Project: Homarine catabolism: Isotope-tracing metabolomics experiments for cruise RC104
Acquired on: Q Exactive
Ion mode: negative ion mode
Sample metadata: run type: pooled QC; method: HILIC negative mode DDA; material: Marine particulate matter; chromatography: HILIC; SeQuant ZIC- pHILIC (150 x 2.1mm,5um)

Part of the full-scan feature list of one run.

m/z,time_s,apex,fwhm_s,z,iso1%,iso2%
81.1038,563,2.1e4,20,-,-,-
96.0078,563,2.1e4,49,-,-,-
94.9917,563,1.8e4,26,-,-,-
61.0060,563,1.7e4,11,-,-,-
123.6821,563,1.2e4,76,-,-,-
212.1317,565,3.9e4,57,-,-,-
191.9748,565,3.6e4,23,-,-,-
151.0601,565,3.3e4,17,-,-,-
297.6866,565,1.4e4,7,-,-,-
90.9322,566,2.7e4,20,-,-,-
156.9385,566,1.8e4,7,-,-,-
94.9125,567,2.8e4,22,-,-,-
119.0602,567,1.8e4,7,-,-,-
234.8921,567,1.4e4,16,-,-,-
164.0342,567,1.2e4,7,-,-,-
211.9116,568,3.1e4,8,-,-,-
212.2365,568,2.5e4,20,-,-,-
194.9812,568,2.4e4,45,-,-,-
256.9464,568,2.1e4,30,-,-,-
148.0506,569,9.0e4,14,-,-,-
120.0555,569,8.4e4,10,-,-,-
130.0399,569,7.8e4,8,-,-,-
131.0352,569,7.6e4,10,-,-,-
157.0509,569,6.4e4,10,-,-,-
211.2789,569,4.7e4,12,-,-,-
147.0666,569,4.6e4,6,-,-,-
175.0616,569,3.6e4,10,-,-,-
165.8935,569,2.4e4,24,-,-,-
173.0460,569,2.0e4,7,-,-,-
160.0507,569,1.8e4,7,-,-,-
61.0074,569,1.7e4,14,-,-,-
89.0132,569,1.5e4,21,-,-,-
119.0238,569,1.3e4,10,-,-,-
61.0168,570,8.7e4,8,-,-,-
110.0347,570,7.0e4,7,-,-,-
163.0616,570,6.6e4,7,-,-,-
138.0661,570,5.7e4,25,-,-,-
91.0208,570,4.6e4,28,-,-,-
162.0663,570,4.2e4,32,-,-,-
146.0713,570,4.2e4,29,-,-,-
189.0774,570,3.4e4,10,-,-,-
111.0187,570,2.7e4,6,-,-,-
100.0391,570,2.7e4,27,-,-,-
134.0712,570,2.6e4,10,-,-,-
96.9104,570,2.4e4,48,-,-,-
110.0428,570,2.3e4,14,-,-,-
165.0772,570,2.2e4,24,-,-,-
135.0552,570,1.9e4,31,-,-,-
164.0819,570,1.8e4,25,-,-,-
108.0554,570,1.8e4,36,-,-,-
216.8974,570,1.6e4,5,-,-,-
123.0187,570,1.5e4,29,-,-,-
201.0775,570,1.3e4,11,-,-,-
155.9993,572,4.2e4,48,-,-,-
61.9980,572,3.5e4,11,-,-,-
165.0184,572,3.0e4,20,-,-,-
331.6548,572,2.9e4,8,-,-,-
174.9734,572,2.0e4,14,-,-,-
270.0656,572,1.7e4,22,-,-,-
61.0203,572,1.6e4,13,-,-,-
160.9533,572,1.6e4,25,-,-,-
61.0270,572,1.5e4,11,-,-,-
115.0388,572,1.4e4,29,-,-,-
192.9717,573,4.2e4,25,-,-,-
329.6570,573,2.1e4,10,-,-,-
282.0841,573,2.1e4,12,-,-,-
163.8955,573,1.7e4,8,-,-,-
212.0254,573,1.5e4,47,-,-,-
287.7051,574,3.4e4,7,-,-,-
90.0085,574,3.2e4,18,-,-,-
252.8839,574,2.3e4,52,-,-,-
192.9752,574,2.0e4,21,-,-,-
133.0589,574,1.6e4,31,-,-,-
158.9554,574,1.5e4,16,-,-,-
285.7075,576,3.6e4,9,-,-,-
76.9967,576,1.5e4,27,-,-,-
84.9498,576,1.5e4,12,-,-,-
101.0343,576,1.4e4,19,-,-,-
61.0168,577,1.0e5,5,-,-,-
61.1149,577,9.9e4,6,-,-,-
248.7406,577,6.1e4,15,-,-,-
243.7547,577,4.9e4,11,-,-,-
245.7520,577,1.9e4,7,-,-,-
123.6593,577,1.4e4,12,-,-,-
300.6816,577,1.3e4,7,-,-,-
241.7575,578,8.0e4,15,-,-,-
239.7599,578,5.3e4,10,-,-,-
211.2793,578,4.3e4,14,-,-,-
254.7338,578,2.6e4,15,-,-,-
225.0887,578,1.8e4,19,-,-,-
156.0557,578,1.4e4,23,-,-,-
259.7312,579,7.8e4,15,-,-,-
298.6868,579,4.6e4,16,-,-,-
258.7327,579,4.6e4,11,-,-,-
261.7289,579,3.2e4,15,-,-,-
208.9405,579,2.4e4,21,-,-,-
257.7334,580,9.0e4,14,-,-,-
255.7354,580,3.4e4,15,-,-,-
198.0778,580,2.9e4,21,-,-,-
262.7281,580,2.4e4,18,-,-,-
